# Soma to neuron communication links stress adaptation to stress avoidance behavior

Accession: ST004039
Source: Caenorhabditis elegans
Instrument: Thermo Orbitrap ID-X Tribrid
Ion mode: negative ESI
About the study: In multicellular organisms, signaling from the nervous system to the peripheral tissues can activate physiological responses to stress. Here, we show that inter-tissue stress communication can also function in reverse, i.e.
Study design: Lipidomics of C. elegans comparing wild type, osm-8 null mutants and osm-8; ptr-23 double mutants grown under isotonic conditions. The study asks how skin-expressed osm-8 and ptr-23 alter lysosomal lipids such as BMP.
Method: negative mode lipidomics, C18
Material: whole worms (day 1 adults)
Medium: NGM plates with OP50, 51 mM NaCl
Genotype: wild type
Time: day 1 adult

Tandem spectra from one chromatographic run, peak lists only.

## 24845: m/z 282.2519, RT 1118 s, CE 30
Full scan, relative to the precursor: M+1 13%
282.2522  100%; 216.9274  7%; 201.0250  8%; 184.7986  7%

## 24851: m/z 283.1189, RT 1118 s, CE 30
201.0258  100%; 59.0136  63%

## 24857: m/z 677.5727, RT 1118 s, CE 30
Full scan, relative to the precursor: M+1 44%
435.5255  78%; 401.4606  79%; 367.8260  87%; 293.3297  100%; 222.0326  84%

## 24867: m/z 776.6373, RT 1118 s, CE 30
717.5909  50%; 716.5931  100%; 262.6130  39%; 113.4992  41%

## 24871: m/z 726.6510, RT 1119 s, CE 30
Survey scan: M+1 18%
668.6388  24%; 667.6429  100%; 281.2495  33%; 222.1857  18%; 136.0954  22%

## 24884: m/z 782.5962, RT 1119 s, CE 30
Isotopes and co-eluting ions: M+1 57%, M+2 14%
722.6707  8%; 330.1357  4%; 294.0160  4%; 284.8373  4%; 259.2299  4%; 213.9270  5%;
158.9754  70%; 101.9340  10%; 100.9335  100%; 98.1011  4%; 97.0657  7%

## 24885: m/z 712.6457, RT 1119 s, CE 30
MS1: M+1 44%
654.6321  9%; 653.6287  100%; 652.6279  6%; 635.6188  3%; 621.6059  2%; 409.3868  3%;
408.3852  2%; 383.3559  1%; 371.2130  1%; 338.3509  1%; 337.3492  2%; 287.2791  2%;
286.2765  3%; 267.2340  1%; 254.2503  2%

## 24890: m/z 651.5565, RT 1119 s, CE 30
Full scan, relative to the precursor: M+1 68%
634.6161  49%; 591.5834  40%; 408.3860  91%; 383.3536  59%; 337.3457  100%; 335.7509  20%;
286.2764  74%; 268.2646  29%; 254.2490  38%; 193.2490  26%; 118.0245  21%

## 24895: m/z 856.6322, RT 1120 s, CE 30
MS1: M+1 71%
382.2285  8%; 160.8792  9%; 158.9756  80%; 100.9333  100%

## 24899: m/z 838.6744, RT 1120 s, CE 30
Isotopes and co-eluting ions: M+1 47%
696.6591  29%; 336.0694  27%; 254.2208  28%; 141.0173  100%

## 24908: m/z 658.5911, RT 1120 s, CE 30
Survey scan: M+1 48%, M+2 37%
159.0964  100%; 95.0324  77%

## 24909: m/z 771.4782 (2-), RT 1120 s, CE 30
1043.0265  2%; 451.9691  2%; 440.2337  3%; 439.2285  13%; 306.2533  2%; 305.2492  14%;
304.2357  19%; 303.2330  100%; 301.2186  9%; 259.2430  2%; 152.9957  14%

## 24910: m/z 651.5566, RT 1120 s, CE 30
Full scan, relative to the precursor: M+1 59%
635.6204  12%; 634.6122  53%; 620.5983  28%; 604.6030  13%; 586.5926  9%; 426.3937  10%;
424.3800  12%; 409.3883  16%; 408.3845  76%; 390.3772  13%; 383.3526  36%; 365.3423  36%;
337.3479  85%; 286.2751  100%; 268.2652  30%; 266.2499  13%; 254.2491  47%; 225.2214  22%

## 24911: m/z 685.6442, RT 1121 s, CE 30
672.5031  13%; 625.6220  100%; 563.0024  12%; 94.1743  11%

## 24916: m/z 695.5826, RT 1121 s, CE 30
636.6184  7%; 635.6181  100%; 634.6188  11%; 605.6060  12%; 604.6111  4%; 603.5937  8%;
587.5933  3%; 454.4273  4%; 411.3840  5%; 393.3929  24%; 392.3904  20%; 368.3662  3%;
367.3666  6%; 366.3733  5%; 349.3482  6%; 249.2234  5%; 224.2114  4%; 223.2070  9%

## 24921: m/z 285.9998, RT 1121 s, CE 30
208.1173  17%; 112.8694  15%; 59.0139  100%

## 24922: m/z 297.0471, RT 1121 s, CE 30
215.0924  100%; 185.9101  86%

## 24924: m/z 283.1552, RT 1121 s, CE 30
283.2643  100%; 283.1984  1%

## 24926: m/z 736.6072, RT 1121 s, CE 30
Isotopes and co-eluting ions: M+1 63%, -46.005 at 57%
171.3946  20%; 151.2051  19%; 112.9856  100%; 111.0995  17%; 103.4045  22%

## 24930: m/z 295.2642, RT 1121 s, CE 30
295.2654  100%; 213.1492  16%

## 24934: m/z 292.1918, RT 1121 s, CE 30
248.2039  100%; 193.1609  99%; 78.8928  59%; 61.9882  88%

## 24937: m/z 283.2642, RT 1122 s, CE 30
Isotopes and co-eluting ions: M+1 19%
283.2641  100%; 201.0251  1%

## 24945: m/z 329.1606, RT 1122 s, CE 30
329.1641  52%; 256.1454  19%; 87.0091  21%; 59.0139  100%

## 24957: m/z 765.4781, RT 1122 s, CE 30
552.4065  8%; 461.3447  9%; 439.2249  11%; 426.4148  9%; 360.7269  8%; 305.2495  22%;
304.2360  14%; 303.2680  8%; 303.2326  100%; 297.3119  9%; 291.2341  20%; 289.2180  22%;
152.9959  23%; 150.9607  9%; 129.0559  17%

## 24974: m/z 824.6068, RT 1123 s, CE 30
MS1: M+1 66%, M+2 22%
159.9762  2%; 159.0660  5%; 159.0296  1%; 158.9754  69%; 115.9206  2%; 101.9337  3%;
101.0243  2%; 100.9335  100%; 99.9264  1%; 97.0657  4%

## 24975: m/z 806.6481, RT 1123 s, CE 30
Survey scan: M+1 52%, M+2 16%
700.1231  1%; 664.6265  5%; 482.9406  1%; 221.9892  1%; 171.1032  2%; 141.0168  100%;
139.0074  2%; 127.0773  1%

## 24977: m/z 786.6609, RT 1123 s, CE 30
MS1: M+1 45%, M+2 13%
665.6297  9%; 664.6253  79%; 664.4803  2%; 646.6110  3%; 616.5995  3%; 438.3983  1%;
422.3985  6%; 397.3702  3%; 396.3895  1%; 379.3593  1%; 351.3633  5%; 254.2496  3%;
244.8023  1%; 223.8907  1%; 148.9520  1%; 122.0330  1%; 121.0294  100%

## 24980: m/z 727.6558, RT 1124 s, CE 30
668.6431  5%; 667.6390  100%; 666.6335  18%; 665.6282  6%; 649.6266  3%; 635.6138  2%;
631.6217  5%; 619.6180  2%; 437.4196  8%; 436.4163  4%; 425.4189  11%; 424.4137  8%;
423.4033  4%; 422.3992  2%; 382.3769  6%; 381.3743  4%; 254.2217  3%; 253.2173  7%

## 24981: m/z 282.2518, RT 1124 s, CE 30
282.2512  100%; 225.9389  7%; 217.9666  7%; 201.1411  7%; 193.1181  7%; 59.0216  7%

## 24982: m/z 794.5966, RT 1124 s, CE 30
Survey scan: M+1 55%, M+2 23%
664.6199  4%; 159.9759  2%; 159.0662  3%; 158.9754  72%; 141.0173  3%; 129.0556  6%;
129.0188  8%; 115.9209  2%; 101.9340  3%; 100.9334  100%; 97.0663  5%; 85.0299  2%

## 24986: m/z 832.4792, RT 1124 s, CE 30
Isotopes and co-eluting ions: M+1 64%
701.5446  95%; 510.4999  99%; 428.1042  88%; 285.8253  97%; 166.0521  100%

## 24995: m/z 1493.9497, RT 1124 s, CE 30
727.4767  16%; 719.4641  15%; 717.4513  16%; 517.3297  15%; 439.2279  41%; 391.2144  15%;
305.2481  22%; 304.2370  39%; 303.2321  100%; 279.2345  22%; 277.9290  15%; 277.2180  44%;
260.7393  18%; 152.9957  81%

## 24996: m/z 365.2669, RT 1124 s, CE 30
365.2672  22%; 283.2646  100%; 192.9085  13%; 120.1255  16%; 78.9104  16%; 67.0673  13%;
64.9671  15%

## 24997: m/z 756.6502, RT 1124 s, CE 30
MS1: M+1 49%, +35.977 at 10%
697.6564  8%; 696.6517  55%; 696.4955  1%; 678.6466  1%; 664.6271  2%; 454.4288  1%;
438.3951  5%; 426.3961  3%; 411.3848  2%; 383.3554  5%; 382.3702  1%; 337.3485  2%;
281.2490  2%; 122.0331  2%; 121.0293  100%; 91.0039  4%; 89.0245  1%

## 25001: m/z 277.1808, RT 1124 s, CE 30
277.1810  100%; 147.4369  21%; 59.0137  47%

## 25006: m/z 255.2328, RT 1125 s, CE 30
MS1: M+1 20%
255.2327  100%; 173.0441  1%; 103.0166  1%; 78.8744  1%

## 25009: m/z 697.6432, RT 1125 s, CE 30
637.6248  100%; 636.6224  20%; 635.6204  11%; 467.4326  9%; 455.4315  10%; 439.3985  16%;
438.3977  8%; 427.3997  21%; 426.3903  14%; 412.3890  16%; 411.3862  11%; 395.3994  10%;
394.3971  16%; 393.3930  17%; 384.3571  24%; 383.3535  21%; 338.3518  9%; 337.3493  10%

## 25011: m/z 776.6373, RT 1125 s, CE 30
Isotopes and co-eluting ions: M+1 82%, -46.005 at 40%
716.5952  21%; 627.4423  7%; 446.4715  7%; 390.8159  8%; 389.0675  7%; 241.0510  7%;
154.8042  6%; 141.0168  100%; 111.0083  7%; 92.8764  7%

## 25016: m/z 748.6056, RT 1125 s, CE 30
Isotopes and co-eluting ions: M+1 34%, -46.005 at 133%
530.5153  4%; 435.0434  3%; 178.8295  3%; 112.9855  100%; 94.1180  3%; 83.0249  27%;
80.9171  3%

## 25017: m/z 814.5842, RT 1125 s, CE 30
752.2163  2%; 690.8137  2%; 536.3742  5%; 367.3600  7%; 340.3316  2%; 339.3753  2%;
339.3264  31%; 296.2687  6%; 295.2642  100%; 295.2281  1%; 295.2199  2%; 281.2516  4%;
267.2326  23%; 196.0395  4%; 148.9524  33%; 140.0119  4%

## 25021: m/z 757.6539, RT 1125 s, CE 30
698.6604  7%; 697.6544  100%; 696.6497  7%; 665.6245  2%; 467.4283  2%; 455.4308  3%;
439.3997  3%; 438.3984  2%; 427.4009  4%; 426.3965  3%; 412.3888  4%; 411.3864  3%;
384.3557  5%; 383.3531  5%; 338.3527  2%; 337.3490  2%; 122.0330  5%; 121.0294  33%

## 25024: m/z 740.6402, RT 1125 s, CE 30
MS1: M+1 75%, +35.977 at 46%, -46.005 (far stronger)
664.6335  100%; 176.6460  71%; 147.8222  67%; 145.5484  72%; 109.9614  62%

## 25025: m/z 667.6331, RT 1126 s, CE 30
667.6378  100%; 649.6285  6%; 631.6221  6%; 619.6120  7%; 437.4188  11%; 436.4168  5%;
425.4188  19%; 424.4131  14%; 423.4048  8%; 422.3990  3%; 406.4037  2%; 382.3736  8%;
381.3755  6%; 353.3710  3%; 352.3677  5%; 254.2222  5%; 253.2168  9%; 241.2183  4%

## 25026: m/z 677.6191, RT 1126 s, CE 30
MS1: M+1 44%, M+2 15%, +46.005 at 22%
437.5056  78%; 411.4148  77%; 392.3916  100%; 191.0240  82%; 175.0152  79%; 151.8143  82%;
90.8900  88%

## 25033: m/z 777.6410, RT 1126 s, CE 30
717.5920  13%; 542.0643  6%; 389.2550  8%; 217.8566  6%; 217.8271  5%; 194.0753  5%;
191.2355  6%; 141.0172  23%; 112.9855  100%

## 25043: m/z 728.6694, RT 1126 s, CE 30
668.6422  100%; 667.6431  24%; 666.6339  10%; 632.6190  7%; 438.4242  7%; 437.4178  9%;
436.4169  14%; 426.4244  10%; 425.4207  11%; 424.4140  10%; 382.3772  10%; 281.2486  42%;
279.2325  12%; 253.2171  5%

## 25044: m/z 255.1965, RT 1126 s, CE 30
255.2327  100%; 255.1986  7%; 255.1624  1%; 255.1244  1%

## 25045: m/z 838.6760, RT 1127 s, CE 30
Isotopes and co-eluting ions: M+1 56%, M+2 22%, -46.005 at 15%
697.6572  3%; 696.6520  23%; 406.3237  4%; 288.0154  3%; 282.9288  3%; 190.9832  3%;
173.0826  5%; 173.0451  25%; 141.0168  100%

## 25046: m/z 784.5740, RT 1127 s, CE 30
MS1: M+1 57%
558.4596  12%; 425.7415  11%; 291.0826  12%; 277.9806  12%; 148.9521  100%; 119.0357  22%;
87.0092  32%

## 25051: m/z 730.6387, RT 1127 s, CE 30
454.0789  20%; 433.3277  18%; 281.2472  100%; 115.9379  17%; 80.1086  19%; 77.0536  19%

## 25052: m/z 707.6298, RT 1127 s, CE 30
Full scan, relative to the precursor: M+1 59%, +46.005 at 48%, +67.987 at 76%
665.6328  40%; 664.6260  100%; 487.1708  25%; 241.0852  24%

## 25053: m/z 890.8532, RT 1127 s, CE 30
817.7104  12%; 816.7018  100%; 634.6147  14%; 595.6052  9%; 509.9637  9%; 464.7965  9%;
409.4052  51%; 302.2216  9%; 301.2181  85%; 257.2285  15%; 255.2322  99%; 168.0432  19%;
138.0066  8%

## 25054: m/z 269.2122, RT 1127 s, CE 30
269.2125  100%; 143.0715  13%

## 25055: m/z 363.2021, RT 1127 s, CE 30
341.1407  36%; 339.2628  43%; 339.2101  40%; 151.0117  40%; 113.0606  52%; 59.0139  100%

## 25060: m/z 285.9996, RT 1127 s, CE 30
77.0086  19%; 59.0139  100%

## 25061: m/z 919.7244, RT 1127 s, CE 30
845.7134  13%; 635.6060  9%; 634.6085  14%; 597.4318  8%; 284.2667  18%; 283.2635  100%;
283.2228  11%; 168.0426  12%; 141.0168  13%

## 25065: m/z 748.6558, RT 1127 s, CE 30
301.2174  8%; 157.1954  6%; 112.9854  100%; 92.9918  7%; 83.0250  15%

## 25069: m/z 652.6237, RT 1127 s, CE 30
652.6307  100%; 592.5848  17%; 356.1552  16%; 222.2353  19%; 80.9074  20%

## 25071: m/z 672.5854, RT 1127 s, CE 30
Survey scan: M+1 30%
360.3782  98%; 260.9267  100%; 182.8472  86%; 93.0983  89%

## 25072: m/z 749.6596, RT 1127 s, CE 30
289.7542  24%; 209.1700  27%; 112.9858  100%; 83.0250  35%

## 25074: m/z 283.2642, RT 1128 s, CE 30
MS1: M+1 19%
283.2642  100%; 201.0254  1%

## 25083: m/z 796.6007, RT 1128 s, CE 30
384.5960  100%; 152.5429  80%; 97.0968  72%

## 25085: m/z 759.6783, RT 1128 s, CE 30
700.6646  4%; 699.6605  44%; 698.6602  8%; 697.6611  4%; 441.2439  2%; 439.2282  8%;
306.2521  3%; 305.2489  28%; 304.2372  19%; 303.2334  100%; 280.2381  6%; 279.2331  35%;
278.2205  5%; 277.2176  24%; 275.2074  3%; 177.8859  2%; 152.9958  27%

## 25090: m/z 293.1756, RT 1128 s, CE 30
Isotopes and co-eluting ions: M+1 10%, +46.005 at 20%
293.1779  75%; 249.1862  43%; 221.1552  25%; 193.1598  100%

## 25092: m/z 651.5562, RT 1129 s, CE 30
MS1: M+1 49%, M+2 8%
591.5910  97%; 483.5725  82%; 194.8312  74%; 100.9334  100%

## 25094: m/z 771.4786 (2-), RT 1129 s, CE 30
866.4042  10%; 859.9562  8%; 439.2266  18%; 305.2505  21%; 304.2355  15%; 303.2330  100%;
271.6792  7%; 270.5869  7%; 155.4756  7%; 152.9964  16%

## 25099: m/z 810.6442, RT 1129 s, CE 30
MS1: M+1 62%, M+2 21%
682.0668  4%; 214.2205  3%; 145.0511  6%; 143.9448  4%; 112.9855  100%; 95.9587  3%;
87.0090  4%

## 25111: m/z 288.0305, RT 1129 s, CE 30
228.9813  5%; 227.9728  17%; 203.9730  11%; 185.9621  6%; 59.0138  100%

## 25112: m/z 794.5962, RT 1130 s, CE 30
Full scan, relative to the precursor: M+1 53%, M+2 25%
647.9642  16%; 540.8149  18%; 410.8197  14%; 347.1776  16%; 165.9231  15%; 158.9751  78%;
100.9334  100%

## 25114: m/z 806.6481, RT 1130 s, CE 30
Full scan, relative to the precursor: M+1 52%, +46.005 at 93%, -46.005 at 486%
444.3954  20%; 317.8252  17%; 216.7809  19%; 141.0168  100%

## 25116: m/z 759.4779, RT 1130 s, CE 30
699.6631  26%; 698.6581  64%; 697.6517  8%; 439.2263  9%; 413.3901  3%; 412.3909  5%;
411.3978  4%; 384.3559  3%; 306.2507  3%; 305.2487  29%; 304.2366  12%; 303.2330  100%;
280.2365  3%; 279.2333  25%; 278.2259  2%; 277.2172  23%; 275.2036  2%; 152.9959  23%

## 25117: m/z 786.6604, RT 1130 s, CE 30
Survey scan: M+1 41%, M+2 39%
664.6263  86%; 307.3192  27%; 306.2281  24%; 121.0299  100%

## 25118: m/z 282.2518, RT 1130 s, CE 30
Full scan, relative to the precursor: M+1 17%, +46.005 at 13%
282.2521  100%; 238.9722  8%; 100.6123  8%; 86.4223  7%; 63.6620  7%; 56.8475  7%

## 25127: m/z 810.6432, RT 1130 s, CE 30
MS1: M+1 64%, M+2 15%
420.7443  14%; 299.4319  18%; 220.4387  13%; 136.1879  15%; 125.6347  12%; 112.9855  100%;
103.2188  13%; 95.1575  13%
